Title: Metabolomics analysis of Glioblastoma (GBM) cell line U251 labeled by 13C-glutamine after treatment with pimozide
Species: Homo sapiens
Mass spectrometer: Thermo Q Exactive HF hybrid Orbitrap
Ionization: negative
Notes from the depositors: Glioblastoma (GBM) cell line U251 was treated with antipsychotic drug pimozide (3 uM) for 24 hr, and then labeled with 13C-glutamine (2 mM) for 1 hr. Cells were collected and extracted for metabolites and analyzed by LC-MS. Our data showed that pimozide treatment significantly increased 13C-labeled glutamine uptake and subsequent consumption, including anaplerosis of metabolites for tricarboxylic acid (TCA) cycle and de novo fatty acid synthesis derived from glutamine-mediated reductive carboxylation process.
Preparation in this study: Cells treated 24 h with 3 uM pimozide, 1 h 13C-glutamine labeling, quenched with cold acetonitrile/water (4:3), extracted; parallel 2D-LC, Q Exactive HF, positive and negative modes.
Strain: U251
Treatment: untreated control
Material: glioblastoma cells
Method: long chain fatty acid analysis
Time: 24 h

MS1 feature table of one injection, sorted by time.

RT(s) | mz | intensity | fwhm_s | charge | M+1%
707 | 554.384 | 1.2e5 | 3 | 1 | 30
707 | 530.284 | 7.5e4 | 3 | - | -
707 | 468.148 | 5.3e4 | 2 | - | -
707 | 410.237 | 1.5e5 | 3 | - | -
708 | 669.015 | 5.9e4 | 21 | - | -
708 | 337.183 | 7.7e4 | 19 | - | -
708 | 550.351 | 3.0e5 | 4 | - | -
708 | 721.232 | 2.2e5 | 4 | 1 | 47
708 | 564.368 | 1.8e5 | 4 | 1 | 38
708 | 542.290 | 1.2e5 | 3 | - | -
708 | 385.260 | 1.1e5 | 3 | 1 | 26
708 | 566.290 | 8.3e4 | 4 | - | -
708 | 381.265 | 5.5e4 | 3 | - | -
708 | 306.398 | 5.1e4 | 2 | - | -
708 | 386.140 | 1.6e5 | 3 | 1 | 27
708 | 371.245 | 9.0e4 | 3 | - | -
708 | 771.298 | 5.4e4 | 4 | 1 | 52
708 | 565.050 | 4.9e4 | 3 | - | -
708 | 689.294 | 3.1e5 | 4 | 1 | 34
708 | 531.273 | 2.2e5 | 3 | 1 | 29
708 | 399.276 | 1.6e5 | 3 | - | -
708 | 619.291 | 8.9e4 | 5 | - | -
708 | 761.224 | 5.4e4 | 4 | 1 | 52
709 | 715.042 | 5.1e4 | 17 | - | -
709 | 492.310 | 9.1e4 | 3 | - | -
709 | 690.401 | 8.1e4 | 12 | 1 | 39
709 | 620.290 | 5.5e4 | 3 | - | -
710 | 347.244 | 1.8e5 | 3 | 1 | 23
710 | 650.408 | 1.8e5 | 3 | 1 | 39
710 | 313.239 | 1.0e5 | 4 | - | -
710 | 548.295 | 4.9e4 | 3 | - | -
710 | 361.260 | 2.1e5 | 3 | 1 | 22
710 | 270.216 | 1.6e5 | 4 | - | -
710 | 341.270 | 1.1e5 | 5 | - | -
711 | 540.111 | 5.0e4 | 2 | - | -
711 | 477.347 | 7.1e4 | 3 | 1 | 30
711 | 562.354 | 7.1e4 | 3 | - | -
711 | 321.244 | 9.6e4 | 3 | - | -
711 | 478.295 | 5.3e4 | 3 | - | -
712 | 389.189 | 1.4e5 | 4 | - | -
712 | 510.284 | 1.9e5 | 6 | - | -
712 | 520.386 | 1.9e5 | 3 | 1 | 30
712 | 534.401 | 2.5e5 | 2 | 1 | 33
712 | 548.417 | 1.0e5 | 3 | 1 | 36
712 | 580.363 | 2.4e5 | 3 | 1 | 33
712 | 557.333 | 9.6e4 | 3 | - | -
712 | 511.288 | 5.4e4 | 7 | - | -
712 | 594.379 | 1.5e5 | 3 | 1 | 34
712 | 283.228 | 1.0e5 | 5 | - | -
712 | 227.202 | 9.5e4 | 5 | - | -
712 | 390.266 | 8.7e4 | 3 | - | -
713 | 577.343 | 1.9e5 | 3 | 1 | 37
713 | 545.274 | 1.1e5 | 3 | - | -
713 | 556.326 | 9.2e4 | 5 | - | -
713 | 559.292 | 9.5e4 | 3 | 1 | 38
713 | 263.165 | 5.6e4 | 5 | - | -
713 | 546.281 | 5.2e4 | 5 | - | -
713 | 535.351 | 5.0e4 | 3 | - | -
713 | 650.365 | 5.0e4 | 3 | - | -
713 | 664.383 | 6.5e4 | 10 | - | -
714 | 293.179 | 2.4e5 | 14 | 1 | 18
714 | 538.352 | 1.9e5 | 4 | 1 | 35
714 | 530.326 | 5.3e4 | 3 | - | -
714 | 688.424 | 8.1e4 | 3 | 1 | 42
715 | 311.260 | 2.2e5 | 3 | 1 | 20
715 | 754.456 | 1.9e5 | 2 | 1 | 47
715 | 508.306 | 1.4e5 | 8 | 1 | 34
715 | 552.368 | 1.2e5 | 4 | - | -
715 | 768.472 | 1.2e5 | 2 | 1 | 43
715 | 734.465 | 8.6e4 | 2 | 1 | 41
715 | 720.450 | 7.1e4 | 2 | 1 | 39
715 | 471.381 | 1.5e5 | 3 | 1 | 30
716 | 485.397 | 1.1e5 | 3 | 1 | 35
716 | 398.231 | 2.4e5 | 5 | - | -
716 | 554.288 | 7.7e4 | 4 | 1 | 31
716 | 399.227 | 5.9e4 | 4 | - | -
716 | 339.141 | 5.2e4 | 12 | - | -
716 | 732.410 | 8.1e4 | 3 | 1 | 38
717 | 666.420 | 1.7e5 | 2 | - | -
717 | 698.444 | 7.2e4 | 3 | - | -
717 | 746.426 | 6.1e4 | 3 | 1 | 43
717 | 302.169 | 1.8e5 | 9 | - | -
717 | 563.346 | 7.2e4 | 3 | - | -
717 | 344.173 | 1.3e5 | 9 | 1 | 24
717 | 391.198 | 7.1e4 | 10 | - | -
717 | 577.361 | 6.6e4 | 3 | - | -
717 | 337.144 | 1.2e5 | 9 | 1 | 25
717 | 653.387 | 7.0e4 | 8 | 1 | 31
717 | 303.164 | 5.4e4 | 9 | - | -
718 | 492.310 | 5.6e4 | 3 | - | -
718 | 555.331 | 5.1e4 | 3 | - | -
718 | 369.302 | 6.3e4 | 4 | - | -
718 | 367.247 | 6.8e4 | 7 | - | -
719 | 652.384 | 1.9e5 | 8 | - | -
719 | 554.329 | 1.6e5 | 3 | - | -
719 | 381.264 | 7.8e4 | 4 | - | -
719 | 371.245 | 1.9e5 | 3 | - | -
719 | 385.261 | 1.8e5 | 3 | 1 | 22
719 | 419.055 | 1.4e5 | 3 | - | -
719 | 433.070 | 7.9e4 | 3 | - | -
719 | 622.414 | 1.7e5 | 2 | 1 | 32
719 | 662.407 | 1.1e5 | 5 | 1 | 44
719 | 533.291 | 6.7e4 | 4 | - | -
719 | 620.398 | 5.9e4 | 3 | 1 | 36
720 | 285.244 | 7.2e4 | 3 | - | -
720 | 368.130 | 6.5e4 | 3 | - | -
720 | 690.441 | 1.5e5 | 3 | 1 | 39
720 | 241.160 | 6.6e4 | 10 | - | -
720 | 584.331 | 7.6e4 | 5 | - | -
721 | 583.327 | 2.5e5 | 5 | - | -
721 | 635.323 | 2.1e5 | 3 | 1 | 32
721 | 404.303 | 1.5e5 | 3 | 1 | 22
721 | 397.273 | 8.7e4 | 3 | - | -
721 | 257.213 | 3.0e5 | 4 | 1 | 18
721 | 528.311 | 2.2e5 | 3 | 1 | 33
721 | 430.391 | 1.6e5 | 3 | 1 | 28
722 | 642.381 | 4.9e4 | 3 | - | -
722 | 416.375 | 1.6e5 | 3 | 1 | 31
722 | 367.191 | 9.4e4 | 3 | 1 | 24
722 | 444.407 | 5.9e4 | 3 | - | -
722 | 345.208 | 7.8e4 | 3 | - | -
723 | 349.252 | 5.0e4 | 3 | - | -
723 | 669.327 | 6.5e4 | 6 | 1 | 43
723 | 321.244 | 7.9e4 | 3 | - | -
724 | 283.229 | 8.7e4 | 7 | - | -
724 | 367.264 | 1.2e5 | 3 | - | -
724 | 305.216 | 9.4e4 | 5 | - | -
724 | 664.380 | 9.0e4 | 5 | 1 | 41
724 | 523.349 | 5.4e4 | 3 | - | -
724 | 374.292 | 3.0e5 | 3 | - | -
724 | 388.308 | 5.6e4 | 3 | - | -
724 | 337.152 | 1.8e5 | 3 | 1 | 16
724 | 624.390 | 6.8e4 | 9 | 1 | 40
724 | 331.286 | 5.2e4 | 2 | - | -
724 | 354.248 | 6.1e4 | 8 | - | -
725 | 375.295 | 5.9e4 | 3 | - | -
725 | 393.105 | 2.5e5 | 5 | 1 | 25
725 | 443.170 | 8.8e4 | 4 | - | -
725 | 616.365 | 8.1e4 | 3 | 1 | 37
725 | 658.372 | 5.4e4 | 2 | - | -
725 | 375.184 | 3.1e5 | 5 | 1 | 19
725 | 587.367 | 2.4e5 | 3 | 1 | 31
725 | 609.350 | 1.6e5 | 3 | 1 | 36
725 | 255.088 | 1.2e5 | 58 | - | -
725 | 583.040 | 5.7e4 | 6 | - | -
725 | 505.354 | 5.1e4 | 3 | - | -
725 | 630.380 | 5.0e4 | 2 | - | -
725 | 666.400 | 1.9e5 | 10 | - | -
725 | 378.158 | 1.7e5 | 5 | 1 | 22
725 | 351.139 | 5.2e4 | 4 | - | -
725 | 644.360 | 9.5e4 | 2 | 1 | 37
726 | 680.417 | 1.2e5 | 9 | - | -
727 | 368.282 | 5.0e4 | 2 | - | -
727 | 443.255 | 4.9e4 | 3 | - | -
727 | 430.391 | 1.7e5 | 3 | 1 | 30
727 | 622.374 | 5.9e4 | 3 | 1 | 36
727 | 399.360 | 5.7e4 | 3 | - | -
727 | 384.277 | 1.4e5 | 3 | - | -
727 | 720.449 | 7.0e4 | 4 | 1 | 43
727 | 796.481 | 5.4e4 | 3 | - | -
727 | 548.298 | 3.4e5 | 3 | - | -
727 | 562.314 | 2.4e5 | 3 | 1 | 23
727 | 768.472 | 1.1e5 | 3 | - | -
727 | 469.030 | 5.1e4 | 4 | - | -
728 | 774.500 | 2.1e5 | 3 | 1 | 42
728 | 754.455 | 1.7e5 | 3 | 1 | 40
728 | 403.363 | 1.3e5 | 3 | - | -
728 | 611.403 | 9.4e4 | 3 | 1 | 35
728 | 734.465 | 9.2e4 | 3 | - | -
728 | 597.387 | 9.2e4 | 3 | - | -
728 | 679.405 | 7.1e4 | 11 | - | -
728 | 580.236 | 1.9e5 | 3 | 1 | 39
728 | 630.302 | 5.0e4 | 3 | - | -
728 | 589.337 | 8.4e4 | 3 | 1 | 42
728 | 243.197 | 6.4e4 | 4 | - | -
728 | 197.390 | 6.2e4 | 3 | - | -
728 | 620.230 | 5.9e4 | 2 | - | -
728 | 576.332 | 5.8e4 | 10 | - | -
728 | 549.301 | 9.5e4 | 3 | - | -
728 | 281.213 | 6.7e4 | 3 | - | -
728 | 352.178 | 5.9e4 | 3 | - | -
728 | 323.095 | 5.1e4 | 2 | - | -
728 | 504.391 | 5.1e4 | 3 | - | -
729 | 732.411 | 7.3e4 | 2 | - | -
729 | 678.400 | 1.7e5 | 12 | - | -
729 | 276.161 | 1.4e5 | 3 | 1 | 23
729 | 598.311 | 6.5e4 | 2 | - | -
729 | 746.426 | 5.7e4 | 2 | - | -
730 | 368.245 | 5.0e4 | 3 | - | -
730 | 372.248 | 1.3e5 | 3 | 1 | 15
730 | 506.362 | 7.3e4 | 3 | - | -
730 | 414.269 | 7.2e4 | 3 | 1 | 41
730 | 354.302 | 6.4e4 | 4 | - | -
730 | 771.533 | 2.9e5 | 3 | 1 | 43
730 | 397.308 | 1.1e5 | 3 | 1 | 33
730 | 592.340 | 7.3e4 | 3 | - | -
730 | 377.201 | 7.5e4 | 3 | - | -
730 | 428.284 | 7.5e4 | 3 | - | -
731 | 323.260 | 1.1e5 | 3 | 1 | 23
731 | 773.537 | 4.9e4 | 2 | - | -
731 | 273.186 | 1.3e5 | 3 | - | -
731 | 591.337 | 2.5e5 | 3 | - | -
731 | 508.342 | 6.3e4 | 2 | - | -
731 | 573.347 | 5.1e4 | 2 | - | -
731 | 595.280 | 3.1e5 | 3 | 1 | 41
731 | 619.373 | 2.4e5 | 4 | 1 | 31
731 | 565.363 | 2.1e5 | 3 | 1 | 31
731 | 606.355 | 1.3e5 | 3 | - | -
731 | 453.297 | 1.1e5 | 3 | - | -
731 | 687.357 | 5.7e4 | 3 | - | -
731 | 558.334 | 5.9e4 | 3 | - | -
731 | 650.368 | 1.7e5 | 3 | 1 | 38
731 | 640.294 | 1.6e5 | 3 | 1 | 36
731 | 636.350 | 1.2e5 | 3 | 1 | 47
731 | 526.357 | 9.5e4 | 3 | - | -
732 | 327.254 | 1.5e5 | 3 | - | -
733 | 707.437 | 9.1e4 | 18 | - | -
733 | 371.292 | 6.6e4 | 4 | - | -
733 | 578.363 | 1.0e5 | 3 | 1 | 29
733 | 229.010 | 5.2e4 | 154 | - | -
733 | 511.295 | 1.5e5 | 4 | - | -
733 | 533.290 | 1.3e5 | 4 | - | -
733 | 577.278 | 6.4e4 | 5 | - | -
733 | 591.291 | 5.5e4 | 4 | - | -
733 | 577.361 | 3.1e5 | 3 | - | -
733 | 632.396 | 1.9e5 | 3 | 1 | 41
733 | 618.380 | 3.3e5 | 3 | - | -
733 | 706.433 | 1.9e5 | 19 | - | -
733 | 264.161 | 8.7e4 | 4 | - | -
734 | 381.247 | 2.9e5 | 3 | 1 | 26
734 | 599.321 | 7.7e4 | 4 | 1 | 29
734 | 676.424 | 1.2e5 | 3 | - | -
735 | 642.380 | 1.5e5 | 3 | 1 | 35
735 | 656.396 | 8.7e4 | 3 | 1 | 43
735 | 575.286 | 8.6e4 | 2 | 1 | 34
735 | 506.325 | 2.3e5 | 3 | 1 | 28
735 | 561.269 | 9.9e4 | 3 | 1 | 40
735 | 506.363 | 6.9e4 | 5 | - | -
735 | 555.291 | 5.3e4 | 4 | - | -
736 | 239.060 | 2.1e5 | 5 | - | -
736 | 554.288 | 1.6e5 | 3 | - | -
736 | 545.277 | 9.4e4 | 3 | - | -
736 | 414.269 | 6.8e4 | 3 | - | -
736 | 419.302 | 1.9e5 | 3 | - | -
736 | 559.292 | 6.9e4 | 3 | - | -
736 | 658.421 | 6.1e4 | 3 | 1 | 40
736 | 476.315 | 5.2e4 | 4 | - | -
736 | 449.314 | 5.1e4 | 3 | - | -
737 | 405.286 | 2.6e5 | 3 | 1 | 25
737 | 319.228 | 9.8e4 | 3 | - | -
737 | 546.282 | 1.1e5 | 5 | 1 | 33
737 | 485.279 | 2.7e5 | 4 | 1 | 28
737 | 557.290 | 5.8e4 | 4 | - | -
737 | 342.115 | 5.4e4 | 3 | - | -
737 | 625.328 | 7.5e4 | 4 | - | -
737 | 385.308 | 6.9e4 | 5 | - | -
738 | 365.234 | 5.8e4 | 11 | - | -
738 | 651.447 | 1.1e5 | 3 | - | -
738 | 650.443 | 2.7e5 | 3 | - | -
739 | 594.379 | 1.6e5 | 3 | - | -
739 | 416.281 | 1.2e5 | 3 | 1 | 38
739 | 648.391 | 1.2e5 | 3 | 1 | 36
739 | 548.432 | 9.0e4 | 3 | - | -
739 | 430.297 | 7.5e4 | 3 | - | -
739 | 608.395 | 8.7e4 | 4 | - | -
739 | 283.228 | 6.4e4 | 5 | - | -
739 | 595.381 | 5.6e4 | 4 | - | -
739 | 666.401 | 1.6e5 | 8 | 1 | 38
740 | 548.299 | 1.4e5 | 7 | 1 | 33
740 | 406.264 | 1.2e5 | 4 | - | -
740 | 431.292 | 2.4e5 | 3 | 1 | 30
740 | 533.289 | 2.3e5 | 5 | - | -
741 | 564.428 | 6.7e4 | 3 | 1 | 38
741 | 534.292 | 6.9e4 | 5 | - | -
741 | 438.269 | 1.1e5 | 3 | 1 | 32
741 | 238.190 | 6.9e4 | 3 | - | -
741 | 580.268 | 6.7e4 | 3 | - | -
742 | 772.441 | 5.7e4 | 2 | 1 | 40
742 | 535.348 | 2.2e5 | 3 | 1 | 34
742 | 758.425 | 8.0e4 | 3 | 1 | 43
742 | 521.334 | 2.9e5 | 3 | 1 | 29
742 | 556.269 | 1.2e5 | 4 | 1 | 32
742 | 333.221 | 6.7e4 | 4 | - | -
742 | 529.305 | 2.1e5 | 3 | - | -
743 | 756.470 | 5.2e4 | 3 | 1 | 44
743 | 376.253 | 5.1e4 | 5 | - | -
743 | 271.192 | 1.7e5 | 4 | 1 | 19
743 | 303.200 | 9.3e4 | 4 | - | -
743 | 705.485 | 6.7e4 | 7 | - | -
743 | 637.328 | 5.8e4 | 3 | - | -
743 | 432.243 | 3.3e5 | 8 | - | -
743 | 638.406 | 6.5e4 | 7 | - | -
743 | 412.253 | 5.3e4 | 4 | - | -
744 | 630.251 | 8.5e4 | 3 | 1 | 44
744 | 678.401 | 9.9e4 | 2 | - | -
744 | 598.313 | 1.6e5 | 3 | - | -
744 | 612.330 | 1.2e5 | 3 | 1 | 36
744 | 408.191 | 8.5e4 | 8 | - | -
744 | 341.213 | 5.2e4 | 2 | - | -
744 | 433.246 | 9.4e4 | 7 | - | -
744 | 410.162 | 8.4e4 | 8 | - | -
744 | 251.202 | 4.9e4 | 4 | - | -
745 | 505.390 | 6.7e4 | 3 | - | -
745 | 519.405 | 6.0e4 | 3 | - | -
745 | 383.143 | 4.9e4 | 7 | - | -
745 | 407.188 | 3.4e5 | 9 | - | -
745 | 651.377 | 2.3e5 | 6 | 1 | 39
745 | 465.102 | 1.0e5 | 8 | - | -
745 | 521.276 | 2.0e5 | 5 | - | -
745 | 388.307 | 1.3e5 | 3 | 1 | 29
745 | 673.360 | 1.2e5 | 6 | - | -
745 | 425.110 | 2.5e5 | 8 | 1 | 30
745 | 402.322 | 9.0e4 | 3 | - | -
745 | 321.244 | 7.2e4 | 6 | - | -
745 | 373.260 | 3.2e5 | 3 | 1 | 25
745 | 216.854 | 6.0e4 | 11 | - | -
746 | 438.268 | 9.2e4 | 3 | 1 | 31
746 | 678.394 | 8.7e4 | 4 | - | -
746 | 533.293 | 5.2e4 | 1 | - | -
746 | 387.276 | 3.0e5 | 3 | 1 | 25
746 | 475.176 | 8.9e4 | 8 | - | -
746 | 489.191 | 5.3e4 | 7 | - | -
746 | 506.289 | 9.4e4 | 4 | 1 | 28
746 | 667.308 | 9.3e4 | 4 | 1 | 31
746 | 699.248 | 6.5e4 | 4 | 1 | 50
746 | 573.331 | 6.2e4 | 5 | - | -
746 | 602.330 | 5.7e4 | 4 | - | -
746 | 323.260 | 7.9e4 | 3 | - | -
746 | 511.183 | 5.4e4 | 17 | - | -
747 | 681.326 | 1.1e5 | 4 | - | -
747 | 700.383 | 6.8e4 | 2 | - | -
747 | 227.191 | 9.8e4 | 3 | - | -
747 | 580.326 | 5.7e4 | 3 | - | -
748 | 521.333 | 1.6e5 | 3 | - | -
748 | 535.349 | 1.2e5 | 3 | 1 | 31
748 | 593.339 | 1.0e5 | 3 | - | -
748 | 466.330 | 2.0e5 | 3 | 1 | 26
748 | 397.260 | 7.9e4 | 3 | - | -
748 | 411.275 | 7.5e4 | 3 | - | -
748 | 522.336 | 4.9e4 | 3 | - | -
749 | 625.328 | 9.6e4 | 5 | - | -
749 | 475.261 | 5.6e4 | 5 | - | -
749 | 464.315 | 9.8e4 | 3 | 1 | 47
750 | 315.254 | 1.6e5 | 4 | - | -
750 | 387.098 | 3.0e5 | 3 | 1 | 34
750 | 433.103 | 3.0e5 | 3 | 1 | 40
750 | 483.308 | 1.2e5 | 3 | - | -
750 | 650.406 | 9.4e4 | 6 | - | -
750 | 629.332 | 8.2e4 | 5 | - | -
750 | 695.435 | 5.1e4 | 8 | - | -
750 | 475.343 | 3.2e5 | 3 | 1 | 35
750 | 594.337 | 9.1e4 | 2 | - | -
750 | 611.322 | 1.6e5 | 5 | - | -
750 | 648.391 | 1.2e5 | 3 | 1 | 39
750 | 497.324 | 8.3e4 | 3 | 1 | 38
750 | 740.453 | 8.1e4 | 3 | 1 | 48
750 | 398.328 | 7.9e4 | 5 | - | -
750 | 458.327 | 6.5e4 | 3 | 1 | 44
750 | 544.353 | 6.1e4 | 3 | - | -
750 | 311.202 | 5.6e4 | 3 | - | -
751 | 626.315 | 1.1e5 | 3 | 1 | 41
751 | 505.010 | 5.4e4 | 29 | - | -
751 | 551.384 | 1.2e5 | 3 | - | -
751 | 412.344 | 5.7e4 | 4 | - | -
751 | 612.326 | 4.9e4 | 5 | - | -
751 | 636.388 | 1.8e5 | 4 | 1 | 32
751 | 622.372 | 1.5e5 | 3 | - | -
751 | 480.310 | 7.8e4 | 4 | 1 | 34
751 | 494.361 | 6.3e4 | 3 | - | -
752 | 507.329 | 2.6e5 | 3 | 1 | 19
752 | 680.417 | 1.9e5 | 10 | - | -
752 | 349.206 | 8.5e4 | 6 | 1 | 28
752 | 508.377 | 7.3e4 | 3 | - | -
752 | 758.426 | 6.1e4 | 3 | 1 | 50
752 | 358.297 | 3.1e5 | 3 | 1 | 24
752 | 356.281 | 1.2e5 | 3 | 1 | 25
752 | 772.441 | 5.3e4 | 3 | - | -
752 | 345.245 | 1.5e5 | 3 | 1 | 25
753 | 367.286 | 1.3e5 | 5 | - | -
753 | 681.420 | 7.2e4 | 9 | - | -
753 | 358.239 | 3.0e5 | 3 | 1 | 28
753 | 536.300 | 6.4e4 | 17 | - | -
753 | 413.291 | 6.5e4 | 3 | - | -
754 | 370.145 | 9.4e4 | 3 | 1 | 29
754 | 591.293 | 1.1e5 | 4 | 1 | 31
754 | 609.215 | 7.5e4 | 4 | - | -
754 | 692.416 | 1.4e5 | 13 | - | -
754 | 577.277 | 1.2e5 | 4 | 1 | 31
754 | 609.399 | 2.1e5 | 3 | - | -
754 | 557.290 | 1.5e5 | 4 | 1 | 40
754 | 434.321 | 1.1e5 | 5 | - | -
754 | 676.376 | 5.8e4 | 2 | - | -
755 | 596.385 | 7.7e4 | 4 | - | -
755 | 323.145 | 1.1e5 | 3 | - | -
755 | 610.401 | 5.0e4 | 3 | - | -
755 | 249.186 | 5.9e4 | 4 | - | -
755 | 403.307 | 2.5e5 | 3 | 1 | 24
755 | 417.322 | 2.1e5 | 3 | 1 | 25
755 | 650.444 | 1.3e5 | 3 | 1 | 43
756 | 604.232 | 5.3e4 | 3 | 1 | 48
